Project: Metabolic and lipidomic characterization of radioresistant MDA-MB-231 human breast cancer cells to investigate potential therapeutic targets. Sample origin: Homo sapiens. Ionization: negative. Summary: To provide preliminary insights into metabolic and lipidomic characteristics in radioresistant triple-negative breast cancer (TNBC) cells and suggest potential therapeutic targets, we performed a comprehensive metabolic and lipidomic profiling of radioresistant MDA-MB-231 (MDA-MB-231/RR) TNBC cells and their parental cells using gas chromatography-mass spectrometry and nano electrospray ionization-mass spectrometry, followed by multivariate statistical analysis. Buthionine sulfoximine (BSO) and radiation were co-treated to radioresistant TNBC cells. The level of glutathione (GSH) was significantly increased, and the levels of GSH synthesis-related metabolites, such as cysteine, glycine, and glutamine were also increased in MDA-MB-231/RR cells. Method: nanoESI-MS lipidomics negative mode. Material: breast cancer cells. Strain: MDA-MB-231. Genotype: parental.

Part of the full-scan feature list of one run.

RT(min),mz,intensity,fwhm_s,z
0.82,614.4,2.8e3,6,-
0.82,615.2,2.8e3,12,-
0.82,805.5,2.5e3,7,-
0.82,599.9,2.5e3,3,-
0.82,837.5,2.1e3,7,-
0.82,862.6,2.1e3,6,-
0.83,578.3,4.1e3,3,-
0.83,886.6,4.0e3,3,-
0.83,607.7,3.2e3,4,-
0.83,592.2,4.3e3,6,-
0.83,863.6,4.0e3,2,-
0.83,552.2,2.9e3,4,-
0.83,549.1,2.8e3,7,-
0.83,606.1,2.4e3,6,-
0.83,758.5,2.4e3,1,-
0.83,569.2,2.1e3,7,-
0.83,1063.7,2.0e3,4,-
0.83,1040.6,2.0e3,2,-
0.83,818.5,2.9e3,4,-
0.83,718.8,2.3e3,1,-
0.83,747.2,2.1e3,2,-
0.83,776.5,2.0e3,5,-
0.83,593.8,5.1e3,1,-
0.83,559.9,3.3e3,4,-
0.83,579.7,1.9e3,6,-
0.83,509.3,4.7e3,1,-
0.83,595.9,4.1e3,6,-
0.83,556.6,3.1e3,2,-
0.83,534.2,2.9e3,2,-
0.83,774.7,2.1e3,1,-
0.84,759.7,3.3e3,1,-
0.84,619.2,2.0e3,7,-
0.84,511.1,4.6e3,8,-
0.84,611.8,4.6e3,9,-
0.84,607.2,4.1e3,7,-
0.84,556.9,3.9e3,15,-
0.84,540.4,2.6e3,3,-
0.84,550.4,2.4e3,1,-
0.84,862.5,2.3e3,3,-
0.84,773.6,2.0e3,11,-
0.84,538.2,5.2e3,6,-
0.84,610.0,4.6e3,3,-
0.84,567.2,4.1e3,12,-
0.84,783.5,2.4e3,6,-
0.84,883.5,2.1e3,4,-
0.84,612.1,4.8e3,18,-
0.84,567.7,2.7e3,2,-
0.84,719.6,2.5e3,5,1
0.84,774.5,2.5e3,3,-
0.84,580.5,2.4e3,2,-
0.85,588.3,3.5e3,4,-
0.85,579.2,2.9e3,7,-
0.85,590.6,2.4e3,3,-
0.85,639.9,2.0e3,2,-
0.85,777.5,2.0e3,6,-
0.85,616.4,4.0e3,1,-
0.85,888.6,3.1e3,4,-
0.85,632.0,2.7e3,5,-
0.85,775.6,2.7e3,13,-
0.85,590.2,4.6e3,19,-
0.85,540.0,2.7e3,6,-
0.85,560.5,4.6e3,3,-
0.85,583.1,4.5e3,3,-
0.85,618.1,2.6e3,8,-
0.85,836.3,2.6e3,1,-
0.85,507.1,2.3e3,7,-
0.85,762.1,2.2e3,6,-
0.85,589.0,3.9e3,18,-
0.85,790.5,3.2e3,9,-
0.85,1038.7,2.0e3,4,-
0.86,863.7,4.2e3,2,-
0.86,614.1,3.5e3,7,-
0.86,819.5,2.3e3,3,-
0.86,749.7,2.3e3,1,-
0.86,776.6,2.2e3,4,1
0.86,641.5,2.0e3,2,-
0.86,750.6,1.9e3,3,1
0.86,539.2,4.9e3,5,-
0.86,578.0,4.2e3,2,-
0.86,790.5,3.1e3,5,-
0.86,833.5,2.5e3,5,-
0.86,774.5,2.2e3,6,-
0.86,606.7,3.5e3,3,-
0.86,806.9,3.2e3,2,-
0.86,783.7,2.8e3,7,-
0.86,861.8,2.5e3,2,-
0.86,641.1,2.3e3,5,-
0.86,750.6,2.1e3,4,1
0.86,1042.8,2.0e3,2,-
0.86,508.8,4.0e3,2,-
0.86,607.5,3.0e3,5,-
0.86,593.2,2.8e3,5,-
0.86,1040.5,2.5e3,5,-
0.86,633.4,2.3e3,8,-
0.86,630.4,2.2e3,7,-
0.86,511.1,4.5e3,8,-
0.86,510.3,3.3e3,10,-
0.86,640.1,2.8e3,14,1
0.86,1041.0,2.4e3,3,-
0.86,642.2,2.1e3,6,-
0.86,605.1,2.1e3,6,-
0.86,1066.9,2.0e3,3,-
0.87,758.3,4.3e3,3,1
0.87,557.4,3.7e3,6,-
0.87,509.3,3.5e3,1,-
0.87,861.5,3.3e3,6,-
0.87,618.0,2.8e3,4,-
0.87,600.4,2.6e3,5,-
0.87,883.7,2.6e3,3,1
0.87,626.2,2.2e3,10,-
0.87,636.3,2.2e3,14,-
0.87,863.6,4.7e3,4,-
0.87,630.9,2.6e3,10,-
0.87,512.1,2.5e3,12,-
0.87,818.7,2.4e3,3,-
0.87,533.2,2.4e3,10,-
0.87,556.3,2.3e3,3,-
0.87,609.8,4.6e3,3,-
0.87,533.9,2.6e3,3,-
0.87,630.9,2.6e3,16,-
0.87,804.5,2.4e3,9,-
0.87,626.1,2.2e3,10,-
0.87,1037.9,2.0e3,3,-
0.87,624.3,1.9e3,6,-
0.87,612.3,4.5e3,9,-
0.87,886.7,3.9e3,3,-
0.87,558.2,3.8e3,7,-
0.87,617.1,3.3e3,6,-
0.87,593.2,3.1e3,9,-
0.87,550.4,2.8e3,2,-
0.87,589.7,2.7e3,1,-
0.87,776.6,2.7e3,4,-
0.87,567.6,2.3e3,1,-
0.87,641.2,2.1e3,9,-
0.88,616.0,4.5e3,7,-
0.88,534.4,3.8e3,4,-
0.88,746.7,3.0e3,4,-
0.88,549.8,2.7e3,3,-
0.88,693.5,2.0e3,3,-
0.88,832.5,2.0e3,1,-
0.88,578.0,4.7e3,10,-
0.88,835.6,4.6e3,7,-
0.88,761.8,3.5e3,2,-
0.88,833.4,2.5e3,8,-
0.88,844.4,2.2e3,6,-
0.88,835.2,2.2e3,1,-
0.88,622.2,2.1e3,10,-
0.88,745.5,1.9e3,3,-
0.88,552.2,3.3e3,9,1
0.88,864.6,3.0e3,6,-
0.88,581.8,2.9e3,4,-
0.88,600.1,2.7e3,9,1
0.88,1067.3,2.3e3,3,1
0.88,637.1,2.0e3,12,-
0.88,595.0,5.1e3,9,-
0.88,551.3,3.3e3,5,-
0.88,790.4,3.1e3,3,-
0.88,613.8,2.9e3,1,-
0.88,838.5,2.1e3,9,-
0.88,631.3,2.0e3,7,-
0.88,634.9,2.0e3,12,-
0.88,836.1,2.8e3,2,-
0.88,805.5,2.7e3,8,-
0.88,1041.4,2.3e3,11,-
0.88,508.1,2.1e3,10,-
0.88,722.6,2.0e3,7,-
0.89,578.4,3.2e3,1,-
0.89,889.7,3.2e3,6,-
0.89,484.3,2.4e3,8,-
0.89,1038.5,2.1e3,8,-
0.89,789.3,5.2e3,13,-
0.89,1014.4,2.3e3,5,-
0.89,553.0,2.1e3,13,-
0.89,512.4,1.9e3,3,-
0.89,532.7,2.0e3,3,-
0.89,807.8,5.0e3,13,-
0.89,566.7,3.4e3,2,-
0.89,507.2,2.2e3,8,-
0.89,588.4,4.3e3,17,-
0.89,831.7,2.7e3,13,-
0.89,832.2,2.3e3,8,-
0.89,861.9,2.2e3,1,-
0.89,1068.5,2.1e3,8,-
0.90,583.9,5.1e3,1,-
0.90,557.1,3.9e3,12,-
0.90,818.4,3.1e3,4,1
0.90,597.4,2.7e3,9,-
0.90,632.5,2.6e3,17,-
0.90,582.1,2.5e3,1,-
0.90,792.8,2.2e3,1,-
0.90,816.5,2.0e3,5,-
0.90,607.0,4.6e3,13,-
0.90,889.6,3.3e3,6,-
0.90,805.7,2.9e3,5,-
0.90,556.3,2.3e3,5,-
0.90,1067.1,2.3e3,11,-
0.90,792.5,2.0e3,6,1
0.90,777.5,1.9e3,4,-
0.90,538.1,5.0e3,7,-
0.90,510.5,2.9e3,3,-
0.90,1088.6,2.1e3,7,-
0.90,622.8,2.1e3,7,-
0.90,1041.7,2.0e3,5,-
0.90,612.7,3.4e3,2,-
0.90,580.1,3.4e3,5,-
0.90,784.1,3.3e3,7,-
0.90,888.6,3.1e3,6,-
0.90,809.1,2.7e3,2,-
0.90,624.0,2.3e3,6,-
0.91,509.1,4.8e3,1,-
0.91,808.5,3.6e3,4,-
0.91,784.1,3.6e3,11,-
0.91,642.2,2.4e3,10,-
0.91,776.7,2.3e3,3,-
0.91,722.6,2.2e3,4,-
0.91,1014.6,2.1e3,6,-
0.91,1038.6,2.0e3,3,-
0.91,620.7,1.9e3,22,-
0.91,583.3,4.4e3,1,-
0.91,609.5,3.5e3,2,-
0.91,617.1,3.1e3,5,-
0.91,578.9,2.6e3,7,-
0.91,750.5,2.4e3,6,1
0.91,642.0,2.3e3,4,-
0.91,886.6,5.2e3,5,-
0.91,593.4,3.6e3,3,-
0.91,759.3,3.3e3,12,-
0.91,549.9,3.0e3,2,-
0.91,626.2,2.6e3,14,-
0.91,576.5,2.6e3,1,-
0.91,862.7,2.5e3,5,-
0.91,624.0,2.4e3,7,-
0.91,812.5,2.4e3,8,-
0.91,749.6,2.3e3,9,-
0.91,835.6,4.5e3,5,1
0.91,550.2,4.0e3,16,-
0.91,592.1,3.9e3,5,-
0.91,606.6,3.8e3,8,1
0.91,834.4,2.8e3,8,-
0.91,632.3,2.6e3,8,-
0.91,845.6,1.9e3,8,-
0.92,596.3,5.1e3,10,-
0.92,748.6,4.5e3,6,-
0.92,539.4,4.1e3,1,-
0.92,511.4,3.8e3,1,-
0.92,831.3,2.4e3,4,-
0.92,812.3,2.1e3,6,-
0.92,791.5,2.1e3,9,-
0.92,718.6,3.5e3,8,-
0.92,600.1,3.3e3,14,-
0.92,804.6,2.6e3,3,-
0.92,818.8,2.5e3,1,-
0.92,837.5,2.4e3,11,-
0.92,1065.6,2.3e3,5,1
0.92,618.2,2.3e3,5,-
0.92,598.4,2.2e3,1,-
0.92,865.6,2.1e3,10,-
0.92,600.7,2.0e3,4,-
0.92,578.2,4.7e3,5,-
0.92,509.1,4.7e3,1,-
0.92,595.4,4.6e3,5,-
0.92,568.4,4.1e3,3,-
0.92,596.8,3.4e3,2,-
0.92,1063.3,2.5e3,6,-
0.92,807.4,4.3e3,11,-
0.92,588.5,2.8e3,2,-
0.92,749.6,2.3e3,6,-
0.92,621.1,2.1e3,10,-
0.93,835.8,4.0e3,1,-
0.93,577.1,2.5e3,9,-
0.93,618.4,2.4e3,3,-
0.93,634.2,2.4e3,5,-
0.93,1067.5,2.1e3,8,-
0.93,810.8,2.0e3,2,-
0.93,534.2,3.4e3,2,-
0.93,810.5,3.1e3,10,-
0.93,1067.8,2.3e3,6,-
0.93,774.6,2.2e3,4,-
0.93,773.5,2.2e3,7,-
0.93,576.9,2.0e3,1,-
0.93,1041.1,2.0e3,3,1
0.93,594.8,5.1e3,1,-
0.93,511.1,5.0e3,6,-
0.93,818.4,3.5e3,5,-
0.93,790.5,2.8e3,3,-
0.93,579.0,2.6e3,9,-
0.93,785.1,5.0e3,3,-
0.93,508.8,4.7e3,1,-
0.93,609.9,4.3e3,3,-
0.93,758.2,4.1e3,10,-
0.93,757.6,2.6e3,6,-
0.93,599.3,2.2e3,2,-
0.93,766.5,2.1e3,7,-
0.93,838.5,1.9e3,5,-
0.93,1089.0,1.9e3,13,-
0.93,863.7,4.4e3,3,1
0.93,549.2,2.8e3,10,-
0.93,549.8,2.5e3,1,-
0.93,774.6,2.4e3,3,-
0.93,601.2,2.1e3,10,-
0.94,616.0,4.8e3,8,-
0.94,748.8,4.0e3,3,-
0.94,614.0,3.2e3,11,-
0.94,551.4,2.9e3,4,-
0.94,581.9,2.4e3,1,-
0.94,1039.5,2.3e3,11,1
0.94,639.5,2.2e3,10,-
0.94,819.7,2.0e3,1,-
0.94,618.9,1.9e3,4,-
0.94,600.9,1.9e3,1,-
0.94,807.7,4.7e3,15,-
0.94,606.7,3.7e3,6,-
0.94,567.5,3.0e3,2,-
0.94,834.7,2.9e3,3,-
0.94,776.5,2.1e3,4,-
0.94,551.8,2.1e3,2,-
0.94,832.5,2.0e3,4,-
0.94,512.2,2.0e3,1,-
0.94,758.7,3.5e3,5,-
0.94,718.6,3.4e3,3,-
0.94,635.1,1.9e3,5,-
0.94,861.6,4.8e3,5,1
0.94,762.2,2.7e3,4,-
0.94,540.4,2.5e3,2,-
0.94,821.5,2.5e3,3,-
0.94,599.6,2.1e3,8,-
0.94,857.6,1.9e3,3,-
0.94,596.3,4.9e3,5,-
0.94,582.7,4.7e3,4,-
0.94,590.1,4.4e3,6,-
0.94,550.1,3.5e3,8,-
0.94,540.2,2.7e3,8,-
0.94,833.4,2.6e3,6,-
0.94,634.4,2.5e3,9,-
0.94,642.1,2.5e3,9,-
0.94,1064.7,2.1e3,11,-
0.94,722.6,2.1e3,3,-
0.94,1062.3,1.9e3,11,-
0.94,507.1,1.9e3,6,-
0.95,567.2,4.0e3,8,-
0.95,888.7,3.6e3,5,-
0.95,550.5,3.5e3,2,-
0.95,510.2,2.4e3,1,-
0.95,719.7,2.2e3,3,1
0.95,558.2,3.6e3,4,-
0.95,618.0,2.9e3,6,-
0.95,721.6,1.9e3,6,-
0.95,718.8,2.8e3,1,-
0.96,790.3,3.6e3,8,-
0.96,533.2,2.8e3,2,-
0.96,569.3,2.7e3,8,-
0.96,1036.7,1.9e3,3,-
0.96,560.4,3.8e3,7,-
0.96,508.8,3.8e3,1,-
0.96,582.2,3.3e3,1,-
0.96,805.5,2.9e3,3,-
0.96,568.8,2.5e3,4,-
0.96,549.7,2.4e3,2,-
0.96,560.1,4.3e3,8,-
0.96,747.8,4.2e3,2,-
0.96,597.0,2.7e3,6,-
0.96,569.2,2.6e3,8,-
0.96,1039.9,2.0e3,7,-
0.96,641.3,1.9e3,9,-
0.96,863.6,5.2e3,3,-
0.96,886.8,4.5e3,1,-
0.96,761.2,4.4e3,11,1
0.96,557.1,4.3e3,11,-
0.96,558.3,3.7e3,8,-
0.96,576.1,3.7e3,12,-
0.96,576.3,3.5e3,5,-
0.96,511.3,3.4e3,1,-
0.96,805.8,2.9e3,3,-
0.96,1040.6,2.6e3,10,-
0.96,746.6,2.5e3,6,-
0.96,749.6,2.3e3,6,-
0.96,913.6,2.1e3,5,-
0.96,611.3,5.2e3,6,-
0.96,624.4,2.3e3,1,-
0.96,745.6,2.2e3,8,-
0.96,863.1,2.1e3,1,-
0.96,1063.9,2.1e3,3,-
0.96,832.5,2.0e3,8,-
0.97,509.0,5.2e3,7,-
0.97,558.6,4.6e3,8,-
0.97,775.6,2.9e3,11,-
0.97,598.3,2.4e3,4,-
0.97,579.6,2.0e3,4,-
0.97,538.2,4.8e3,15,-
0.97,626.5,2.3e3,10,1
0.97,1041.4,2.2e3,6,-
0.97,844.5,2.0e3,13,-
0.97,548.2,2.0e3,8,-
0.97,557.0,4.4e3,9,-
0.97,552.1,3.2e3,8,-
0.97,722.6,2.7e3,3,-
0.97,816.3,2.2e3,5,1
0.97,592.1,4.5e3,2,-
0.97,790.5,4.0e3,4,-
0.97,883.7,2.9e3,4,-
